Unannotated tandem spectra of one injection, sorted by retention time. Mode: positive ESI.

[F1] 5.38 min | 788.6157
# mz, norm. int.
184.0721, 118
313.2764, 21
368.3333, 11
599.5019, 296
602.5264, 27
603.5288, 301
647.5081, 13
701.5624, 27
728.4058, 26
771.5217, 19
786.1201, 12
788.6102, 999

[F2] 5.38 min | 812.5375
# mz, norm. int.
339.2939, 28
340.2935, 32
623.4995, 39
625.5209, 81
626.5229, 141
627.5223, 791
754.5355, 37
812.5318, 999

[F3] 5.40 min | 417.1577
# mz, norm. int.
111.0438, 27
139.1256, 24
143.0726, 9
147.1116, 43
223.0521, 23
229.0105, 38
279.1115, 34
301.1506, 17
305.0358, 53
335.1744, 55
361.0814, 29
361.1007, 38
368.3400, 39
382.3203, 49
399.2821, 30
400.3476, 165
417.1561, 999

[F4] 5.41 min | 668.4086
# mz, norm. int.
159.0832, 54
215.1467, 32
231.0743, 40
253.1218, 79
309.1851, 30
539.2357, 38
539.2642, 70
595.3138, 331
609.4824, 34
610.4736, 137
622.3512, 33
623.3254, 59
623.3579, 78
633.5203, 35
651.3788, 999
668.4067, 316

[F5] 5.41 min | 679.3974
# mz, norm. int.
59.0622, 69
184.0724, 999
185.0751, 195
621.3469, 58

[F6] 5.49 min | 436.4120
# mz, norm. int.
62.0624, 31
113.1326, 53
149.0238, 803
167.0336, 189
261.1504, 72
279.1583, 194
377.1224, 82
391.2859, 999
418.4146, 44
419.3038, 58
419.3985, 37
436.4155, 592

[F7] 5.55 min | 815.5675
# mz, norm. int.
184.0718, 159
185.0779, 7
219.1745, 179
233.1894, 53
264.2676, 9
265.2674, 6
362.1737, 7
599.4825, 12
599.5089, 9
609.2778, 12
617.5577, 13
625.5206, 11
626.5260, 76
626.5609, 11
629.5471, 15
630.5338, 19
630.5604, 7
632.4977, 10
632.5266, 7
632.5535, 15
635.5858, 31
755.3970, 11
756.4952, 11
756.5573, 5
757.5264, 23
757.5514, 14
797.6290, 41
797.6568, 42
797.6884, 6
798.4969, 22
798.5436, 47
806.4858, 49
806.5297, 8
815.5654, 999

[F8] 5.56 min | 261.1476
# mz, norm. int.
98.9768, 999
98.9885, 256
99.9807, 258
139.9998, 61
140.0094, 183
143.0911, 246
158.9931, 97
159.0346, 779
160.0303, 195
184.1051, 140
201.0160, 219
201.0661, 219
226.1494, 77
226.1823, 310
243.0025, 161

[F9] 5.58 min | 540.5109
# mz, norm. int.
59.0624, 527
423.4467, 66
451.4502, 137
491.4413, 999
523.4816, 295

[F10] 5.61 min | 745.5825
# mz, norm. int.
163.1109, 23
184.0729, 135
219.1729, 442
602.5078, 14
604.5358, 20
686.4882, 14
728.4669, 59
743.1284, 15
745.5738, 999

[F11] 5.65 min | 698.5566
# mz, norm. int.
262.2523, 284
280.2617, 35
500.4813, 96
518.4940, 481
536.5001, 81
680.5432, 999
698.5467, 920

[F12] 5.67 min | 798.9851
# mz, norm. int.
149.0251, 269
167.0392, 135
184.0686, 117
184.0761, 91
264.2580, 57
264.2816, 66
279.1542, 124
287.2334, 48
327.2898, 134
374.2754, 55
391.2867, 918
392.2805, 42
392.2953, 49
408.3120, 57
507.3643, 63
600.5763, 52
609.5047, 70
613.5110, 999
613.5319, 513
614.5001, 222
614.5283, 192
615.4777, 157
615.5670, 105
618.5702, 213
618.6033, 88
636.5807, 89
682.4562, 55
739.4996, 38
742.5811, 77
745.6052, 58
763.6013, 117
763.6279, 117
780.5833, 39
780.6349, 404
781.4850, 39
781.6469, 79

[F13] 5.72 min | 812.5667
# mz, norm. int.
184.0730, 42
535.5090, 37
553.5204, 34
627.5332, 999
732.5980, 44
754.5371, 362

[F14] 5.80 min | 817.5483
# mz, norm. int.
163.1106, 9
179.1053, 45
184.0722, 100
185.0756, 11
219.1728, 268
235.1670, 11
470.2278, 28
526.2936, 21
576.2762, 18
582.3500, 14
589.5802, 9
601.5802, 13
619.5825, 27
627.5386, 15
628.5323, 94
632.3303, 33
632.5618, 13
636.6141, 8
637.5977, 54
688.3942, 58
730.5383, 109
737.5995, 19
744.4525, 78
759.5645, 150
772.5425, 12
799.6507, 133
800.5234, 43
814.9274, 11
815.0648, 13
817.5452, 999

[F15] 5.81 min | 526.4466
# mz, norm. int.
229.1804, 70
285.2415, 38
311.2561, 278
337.2640, 36
337.2812, 114
339.2886, 73
354.2753, 49
354.2938, 42
385.2844, 55
477.4423, 46
491.4134, 999
509.4248, 107
509.4839, 56
526.4476, 437

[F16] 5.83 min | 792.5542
# mz, norm. int.
184.0723, 97
339.2908, 15
370.3488, 9
603.5340, 29
604.5397, 22
605.5419, 101
606.5470, 64
607.5474, 191
649.5154, 277
651.5349, 14
734.5733, 27
775.5266, 38
775.5759, 9
792.5558, 999

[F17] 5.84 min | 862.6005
# mz, norm. int.
520.5094, 63
677.5515, 999
804.5573, 262
844.6105, 65

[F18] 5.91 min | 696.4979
# mz, norm. int.
278.2434, 8
290.2820, 8
309.2402, 267
311.2610, 46
386.2415, 27
388.2603, 140
432.2416, 13
432.2690, 8
555.4788, 105
678.5051, 12
679.4567, 36
696.4966, 999

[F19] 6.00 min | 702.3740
# mz, norm. int.
184.0726, 999
185.0761, 106
265.2652, 40
282.2787, 69
308.2955, 115
313.2729, 82
339.2892, 242
364.2579, 100
390.2748, 41
419.2598, 43
521.5102, 34
522.5170, 56
561.4891, 591
576.5098, 47
604.5436, 70
684.5681, 179
685.5599, 51

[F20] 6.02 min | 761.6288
# mz, norm. int.
184.0730, 675
185.0762, 78
576.5042, 254
604.5372, 44
620.5297, 170
703.5743, 999

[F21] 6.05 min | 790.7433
# mz, norm. int.
369.3522, 151
404.3900, 65
603.5351, 217
604.5383, 285
605.5411, 999
649.5112, 74

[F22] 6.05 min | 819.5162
# mz, norm. int.
184.0735, 291
339.2922, 33
341.3055, 61
343.1934, 30
408.9660, 38
457.2018, 71
459.2179, 31
480.3060, 33
481.3093, 35
555.1796, 50
603.5320, 999
604.5345, 91
627.5325, 636
628.5381, 94
630.5440, 79
634.5830, 76
639.6112, 53
642.2207, 34
657.6197, 38
739.4533, 175
763.4506, 471
764.4634, 34
788.5381, 38
802.5668, 34

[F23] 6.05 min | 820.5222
# mz, norm. int.
184.0742, 241
185.0741, 45
321.9388, 34
338.3052, 179
341.3032, 76
342.3060, 39
343.1919, 48
385.2725, 999
408.9679, 55
436.2793, 102
457.1983, 144
458.2094, 51
459.2265, 35
555.1712, 41
603.5338, 808
604.5395, 645
605.5396, 266
623.5051, 35
627.5325, 312
628.5406, 397
629.5448, 377
635.5413, 79
635.5695, 51
642.2188, 46
677.5433, 97
679.5137, 59
739.4529, 88
739.4819, 43
740.4570, 83
741.4614, 63
761.4396, 61
761.4677, 50
763.4591, 198
764.4604, 263
765.4657, 153
789.4628, 42

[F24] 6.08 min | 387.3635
# mz, norm. int.
147.1165, 36
161.1312, 39
369.3516, 181
370.3557, 999

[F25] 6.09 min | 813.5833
# mz, norm. int.
341.3058, 67
342.3095, 62
627.5351, 154
628.5380, 999

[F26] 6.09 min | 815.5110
# mz, norm. int.
184.0731, 73
628.5355, 102
629.5466, 170
630.5516, 999
674.5224, 297
757.5582, 217

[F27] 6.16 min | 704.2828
# mz, norm. int.
184.0730, 999
185.0761, 136
282.2773, 35
686.5698, 45

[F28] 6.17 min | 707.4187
# mz, norm. int.
124.9997, 47
184.0726, 999
185.0755, 393
578.5208, 62
705.2829, 91

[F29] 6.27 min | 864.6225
# mz, norm. int.
184.0726, 91
679.5645, 193
806.5680, 999

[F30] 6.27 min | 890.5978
# mz, norm. int.
613.5551, 143
630.6040, 45
705.5783, 861
790.6552, 88
792.6575, 281
807.5739, 84
808.6572, 32
810.6690, 74
832.5835, 195
873.5828, 55
890.5913, 999

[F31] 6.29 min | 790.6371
# mz, norm. int.
184.0729, 189
604.5391, 42
605.5447, 352
649.5181, 388
732.5532, 999

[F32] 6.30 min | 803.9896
# mz, norm. int.
184.0731, 999
185.0791, 41
219.1722, 36
220.1741, 40
367.2067, 40
413.2598, 94
603.5309, 50
604.5280, 166
604.5598, 56
605.5489, 37
605.5836, 31
605.6183, 58
617.5956, 31
618.5497, 629
619.5464, 42
619.5734, 57
621.4702, 122
621.4954, 215
623.6088, 34
641.6184, 32
641.6459, 32
688.6500, 66
745.4703, 363
745.5276, 92
745.5627, 41
758.5908, 42
782.5576, 116
782.5937, 59
783.5873, 175
784.5612, 35
785.6052, 35
785.6364, 125
786.5809, 47

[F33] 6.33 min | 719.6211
# mz, norm. int.
184.0732, 999
185.0763, 328
186.0774, 136
578.5215, 251
701.5850, 49

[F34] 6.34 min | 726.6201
# mz, norm. int.
262.2528, 297
280.2637, 41
516.5126, 30
528.5139, 171
530.5260, 33
546.5242, 550
564.5357, 94
708.5770, 999

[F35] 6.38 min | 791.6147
# mz, norm. int.
605.5497, 280
606.5524, 999
650.5215, 300

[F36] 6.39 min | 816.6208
# mz, norm. int.
184.0728, 128
631.5638, 408
675.5297, 80
758.5690, 999

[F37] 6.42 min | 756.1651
# mz, norm. int.
184.0727, 999
185.0806, 68
262.2505, 57
558.5153, 141
558.5385, 72
572.4644, 44
573.4714, 50
576.5315, 130
614.5175, 47
694.5089, 40
695.4641, 62
696.4720, 85
731.6123, 47
738.5574, 84
738.5876, 387
753.5821, 101
754.1309, 52
754.5464, 34

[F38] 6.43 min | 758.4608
# mz, norm. int.
86.0974, 46
124.9995, 100
184.0720, 999
184.8564, 95
184.9617, 62
185.0651, 70
185.1672, 64
478.3276, 30
496.3392, 93
502.3277, 45
575.5005, 45
756.1505, 277

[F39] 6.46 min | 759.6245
# mz, norm. int.
86.0971, 34
124.9995, 84
184.0726, 999
185.0751, 453
497.3430, 40
757.1526, 174

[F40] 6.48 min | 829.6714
# mz, norm. int.
184.0722, 156
459.2110, 14
465.3409, 6
546.2507, 12
601.5032, 27
601.5509, 7
630.5295, 13
630.5568, 13
630.6135, 25
631.6210, 22
631.6578, 14
644.5630, 40
644.6232, 5
646.4826, 35
646.5031, 7
646.5149, 14
648.6286, 5
649.6064, 5
649.6412, 47
667.6243, 8
667.6552, 27
667.6716, 8
742.4750, 73
742.5368, 11
746.5517, 16
769.4597, 6
770.4568, 9
770.4778, 30
770.4940, 12
771.5958, 8
811.6364, 17
811.6736, 23
811.7040, 23
812.6897, 6
827.0258, 14
829.6766, 999

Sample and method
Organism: Mus musculus
Study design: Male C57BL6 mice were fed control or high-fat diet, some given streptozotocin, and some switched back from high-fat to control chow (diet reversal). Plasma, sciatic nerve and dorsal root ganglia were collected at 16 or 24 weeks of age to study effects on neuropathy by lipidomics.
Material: sciatic nerve
Time: 24 weeks of age
Treatment: high-fat diet
Strain: C57BL/6
Study: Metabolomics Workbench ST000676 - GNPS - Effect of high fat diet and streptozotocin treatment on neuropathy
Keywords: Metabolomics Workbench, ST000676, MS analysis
